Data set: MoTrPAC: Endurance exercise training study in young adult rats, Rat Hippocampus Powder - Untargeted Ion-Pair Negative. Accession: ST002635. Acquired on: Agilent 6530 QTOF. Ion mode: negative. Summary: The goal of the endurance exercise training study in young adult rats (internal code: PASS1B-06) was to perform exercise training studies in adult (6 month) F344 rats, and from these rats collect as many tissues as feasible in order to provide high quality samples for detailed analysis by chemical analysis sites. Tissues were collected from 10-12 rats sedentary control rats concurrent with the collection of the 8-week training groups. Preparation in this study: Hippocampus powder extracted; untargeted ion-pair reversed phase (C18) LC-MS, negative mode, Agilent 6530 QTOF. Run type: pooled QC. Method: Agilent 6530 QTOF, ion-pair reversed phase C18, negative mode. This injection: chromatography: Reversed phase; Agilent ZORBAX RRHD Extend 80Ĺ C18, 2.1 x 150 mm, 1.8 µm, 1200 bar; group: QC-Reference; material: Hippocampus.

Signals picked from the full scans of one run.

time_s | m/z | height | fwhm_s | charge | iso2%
1003 | 765.559 | 5.3e3 | 38 | - | -
1003 | 571.854 | 5.0e3 | 78 | - | -
1004 | 417.323 | 7.2e3 | 7 | 1 | -
1007 | 551.359 | 4.7e4 | 7 | 1 | 8
1007 | 636.337 | 1.5e4 | 7 | 1 | 10
1007 | 891.269 | 4.4e3 | 8 | 1 | 20
1008 | 614.355 | 4.0e4 | 7 | 1 | 10
1008 | 721.314 | 7.4e3 | 7 | 1 | 13
1008 | 806.292 | 7.1e3 | 7 | 1 | 11
1008 | 633.362 | 6.6e3 | 7 | 1 | 14
1008 | 976.246 | 3.9e3 | 7 | 1 | -
1012 | 863.577 | 1.3e4 | 17 | - | -
1012 | 577.375 | 9.7e3 | 8 | 1 | 10
1012 | 860.600 | 8.2e3 | 28 | - | -
1013 | 640.370 | 8.0e3 | 8 | 1 | 16
1015 | 864.582 | 6.1e3 | 19 | - | -
1015 | 861.603 | 4.4e3 | 30 | 1 | -
1021 | 983.816 | 4.1e3 | 13 | - | -
1021 | 868.585 | 3.5e3 | 12 | - | -
1022 | 532.248 | 9.2e3 | 9 | 1 | -
1022 | 895.771 | 6.6e3 | 7 | 1 | 26
1022 | 535.223 | 5.7e3 | 9 | 1 | -
1022 | 465.175 | 4.1e3 | 7 | 1 | 37
1023 | 283.265 | 3.8e5 | 8 | 1 | 2
1023 | 589.518 | 8.4e4 | 7 | 1 | 8
1023 | 365.267 | 7.5e4 | 8 | 1 | 4
1023 | 368.242 | 7.1e4 | 8 | 1 | 4
1023 | 567.536 | 7.0e4 | 6 | 1 | 8
1023 | 671.521 | 2.0e4 | 8 | 1 | 11
1023 | 951.896 | 1.6e4 | 10 | 1 | 37
1023 | 674.495 | 1.4e4 | 7 | 1 | 15
1023 | 529.273 | 7.9e3 | 10 | 1 | -
1023 | 756.499 | 5.3e3 | 7 | 1 | -
1023 | 614.250 | 4.6e3 | 8 | 1 | -
1023 | 1029.873 | 3.7e3 | 11 | 1 | 48
1023 | 617.226 | 3.5e3 | 10 | 1 | -
1024 | 450.245 | 2.3e4 | 8 | 1 | 6
1024 | 447.271 | 2.0e4 | 8 | 1 | -
1024 | 453.219 | 9.8e3 | 8 | 1 | -
1025 | 613.560 | 4.5e3 | 11 | 1 | -
1025 | 984.819 | 3.5e3 | 9 | 1 | -
1027 | 615.534 | 1.4e4 | 7 | 1 | 11
1027 | 593.551 | 7.0e3 | 7 | 1 | 15
1029 | 309.280 | 9.6e4 | 8 | 1 | 3
1029 | 394.258 | 2.0e4 | 7 | 1 | 4
1029 | 619.567 | 5.2e3 | 6 | 1 | -
1029 | 700.513 | 3.5e3 | 6 | 1 | -
1030 | 391.284 | 2.1e4 | 8 | 1 | 5
1030 | 641.550 | 1.1e4 | 5 | 1 | -
1030 | 476.261 | 8.0e3 | 8 | 1 | -
1030 | 473.287 | 6.7e3 | 8 | 1 | -
1030 | 479.236 | 3.7e3 | 7 | - | -
1031 | 977.912 | 6.8e3 | 8 | 1 | 42
1031 | 860.550 | 5.1e3 | 29 | - | -
1034 | 463.290 | 6.0e3 | 9 | 1 | -
1035 | 409.312 | 4.1e3 | 9 | 1 | -
1036 | 621.401 | 4.3e3 | 8 | 1 | -
1041 | 840.576 | 3.7e3 | 36 | - | -
1044 | 297.280 | 3.6e3 | 10 | - | -
